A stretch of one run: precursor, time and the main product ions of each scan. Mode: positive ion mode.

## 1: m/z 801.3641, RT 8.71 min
Product m/z | norm. int.
--- | ---
451.1688 | 11
425.1562 | 15
337.1584 | 100
325.1584 | 14
322.1502 | 8
307.1476 | 22
293.1322 | 67
291.1192 | 17
279.1195 | 12
263.1219 | 14
261.1062 | 89
257.0411 | 13
253.1398 | 9
207.0985 | 30
191.1037 | 10
177.0880 | 48
169.0256 | 13
163.0723 | 12

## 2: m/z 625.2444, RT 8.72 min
Product m/z | norm. int.
--- | ---
616.0145 | 8
543.5954 | 7
539.2092 | 10
534.5450 | 7
457.1459 | 69
453.1723 | 11
438.0529 | 6
411.8500 | 7
367.1358 | 76
347.2396 | 6
285.1617 | 6
281.0985 | 100
279.1193 | 35
195.0622 | 61
191.1037 | 8
170.9322 | 6
163.0723 | 10
81.0698 | 9

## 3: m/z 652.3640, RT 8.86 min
Product m/z | norm. int.
--- | ---
652.3625 | 81
620.3370 | 5
381.1849 | 24
337.1584 | 17
294.1664 | 14
283.1501 | 14
253.1399 | 6
207.0985 | 100
177.0879 | 85
91.9275 | 3

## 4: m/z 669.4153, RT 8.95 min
Product m/z | norm. int.
--- | ---
664.4655 | 8
483.9539 | 7
451.8385 | 7
422.8426 | 7
421.4394 | 7
395.1448 | 6
383.9515 | 6
357.1464 | 14
337.1583 | 8
283.1502 | 41
210.2604 | 7
207.0985 | 100
177.0880 | 66
157.1132 | 6
145.0730 | 7
115.9454 | 6
61.9806 | 7
58.9799 | 6

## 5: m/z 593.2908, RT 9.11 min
Product m/z | norm. int.
--- | ---
517.2728 | 10
337.1581 | 38
283.1501 | 31
261.1062 | 15
207.0984 | 98
177.0879 | 100
91.9274 | 4

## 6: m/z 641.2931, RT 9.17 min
Product m/z | norm. int.
--- | ---
641.2941 | 100
620.2544 | 5
609.2678 | 52
529.6567 | 5
473.1786 | 69
441.1523 | 98
429.1887 | 7
386.1438 | 5
373.0901 | 7
350.1950 | 5
344.6989 | 5
339.2707 | 5
315.0835 | 5
281.0810 | 4
279.1200 | 5
191.0686 | 4
177.0885 | 27
105.8582 | 4

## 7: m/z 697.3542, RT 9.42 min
Product m/z | norm. int.
--- | ---
665.4185 | 10
377.2143 | 8
371.1624 | 100
342.8564 | 9
337.1587 | 15
327.7793 | 8
276.7984 | 8
274.0132 | 9
261.1067 | 9
257.1595 | 8
240.0745 | 8
220.9365 | 8
207.0985 | 34
177.0881 | 45
175.9318 | 8
137.0328 | 7
91.9770 | 8
70.0359 | 7

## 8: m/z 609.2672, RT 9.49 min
Product m/z | norm. int.
--- | ---
609.2656 | 38
583.0208 | 8
568.4489 | 9
560.1469 | 7
473.1897 | 8
469.2324 | 8
382.6971 | 7
357.2027 | 29
350.9089 | 7
328.8387 | 7
284.1810 | 7
275.0516 | 100
223.1298 | 10
223.0896 | 8
177.0880 | 45
125.0957 | 7
99.0802 | 10
71.0857 | 10

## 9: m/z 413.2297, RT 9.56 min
Product m/z | norm. int.
--- | ---
413.2296 | 100
385.2347 | 2
372.1658 | 6
347.6992 | 1
323.2361 | 1
297.8719 | 1
273.3112 | 1
260.2052 | 1
248.8673 | 1
245.9261 | 1
213.2484 | 1
190.0963 | 21
189.0884 | 5
186.7764 | 1
176.1872 | 1
134.0443 | 1
133.0259 | 1
127.9232 | 1

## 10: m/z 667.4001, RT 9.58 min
Product m/z | norm. int.
--- | ---
635.3735 | 10
337.1588 | 4
283.1507 | 29
253.1404 | 5
207.0988 | 100
177.0882 | 63

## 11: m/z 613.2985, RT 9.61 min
Product m/z | norm. int.
--- | ---
581.8643 | 5
567.8184 | 5
548.2729 | 5
513.9734 | 5
510.3866 | 5
508.1738 | 5
443.1666 | 100
361.2280 | 5
359.8770 | 5
355.3725 | 5
345.4200 | 5
287.9948 | 5
275.0516 | 19
265.8125 | 5
177.0881 | 17
165.0861 | 5
161.1824 | 4
135.1661 | 4

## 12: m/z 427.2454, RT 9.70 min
Product m/z | norm. int.
--- | ---
427.2450 | 57
386.1814 | 100
385.1778 | 14
324.3253 | 5
259.1299 | 91

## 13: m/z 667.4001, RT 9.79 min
Product m/z | norm. int.
--- | ---
283.1504 | 30
253.1402 | 5
207.0986 | 100
177.0880 | 69

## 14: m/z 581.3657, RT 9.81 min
Product m/z | norm. int.
--- | ---
253.1400 | 16
207.0985 | 15
193.1192 | 4
177.0880 | 100
163.0724 | 7

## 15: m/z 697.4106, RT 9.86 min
Product m/z | norm. int.
--- | ---
491.1363 | 4
431.6966 | 4
405.7441 | 4
329.1921 | 4
327.3996 | 4
311.0003 | 4
283.1505 | 40
253.1400 | 5
251.1879 | 4
207.0987 | 100
195.0986 | 4
179.1165 | 4
177.0882 | 62
176.1910 | 5
141.0968 | 4
91.9276 | 4
74.9507 | 4
58.0225 | 4

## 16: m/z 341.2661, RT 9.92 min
Product m/z | norm. int.
--- | ---
341.2660 | 100
300.1985 | 6
299.8606 | 6
297.3523 | 6
290.2603 | 8
268.8765 | 6
265.0010 | 6
232.8360 | 6
227.9114 | 6
200.2308 | 7
173.9019 | 6
154.8308 | 6
138.1496 | 7
103.9088 | 6
77.1062 | 6
65.9867 | 6
62.0603 | 12
58.0512 | 6

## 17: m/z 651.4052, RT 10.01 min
Product m/z | norm. int.
--- | ---
619.3784 | 16
614.8190 | 3
552.4419 | 3
432.0804 | 3
350.8378 | 3
347.9403 | 4
337.1589 | 45
283.1505 | 27
261.1068 | 6
207.0988 | 100
177.0882 | 77

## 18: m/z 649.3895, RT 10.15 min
Product m/z | norm. int.
--- | ---
605.3883 | 5
570.0681 | 5
545.5847 | 6
530.0123 | 6
484.0159 | 6
456.2088 | 5
410.1653 | 5
357.6947 | 5
349.6783 | 5
325.8156 | 5
289.7406 | 5
283.1507 | 51
219.9515 | 5
207.0988 | 100
202.1541 | 5
193.8800 | 6
177.0882 | 77
149.8116 | 5

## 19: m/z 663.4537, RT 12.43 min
Product m/z | norm. int.
--- | ---
551.3290 | 21
495.2664 | 100
439.2038 | 50
383.1413 | 20
327.0780 | 5
57.0704 | 10

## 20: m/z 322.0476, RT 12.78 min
Product m/z | norm. int.
--- | ---
322.0475 | 100
317.7318 | 3
314.1314 | 3
308.0314 | 87
278.0211 | 24
272.0741 | 3
269.1457 | 3
267.9298 | 3
255.0121 | 3
224.8280 | 3
179.9656 | 3
179.9635 | 3
166.1452 | 3
154.9107 | 3
105.0561 | 3
91.9275 | 3

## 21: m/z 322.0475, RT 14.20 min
Product m/z | norm. int.
--- | ---
322.0474 | 82
308.0314 | 100
278.0211 | 21

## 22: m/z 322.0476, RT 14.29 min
Product m/z | norm. int.
--- | ---
322.0475 | 78
308.0314 | 100
278.0211 | 22

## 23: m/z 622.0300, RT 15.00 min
Product m/z | norm. int.
--- | ---
622.0291 | 100
602.6566 | 6
592.3629 | 6
558.0163 | 7
540.0051 | 27
477.9891 | 22
475.9924 | 7
461.2397 | 7
393.9707 | 7
380.9665 | 6
300.7997 | 6
287.9468 | 10
273.8573 | 6
268.9669 | 6
243.0002 | 6
156.8943 | 6
151.8663 | 7
125.9914 | 7

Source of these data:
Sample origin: Methylobacter tundripaludum
Acquired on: Q-Exactive
Preparation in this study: Q-Exactive LC-MS/MS with collision energy 15 or stepped; HPLC fractions of extract re-analysed.
Genotype: wild type
Title: Methylobacter Natural Product Discovery
Keywords: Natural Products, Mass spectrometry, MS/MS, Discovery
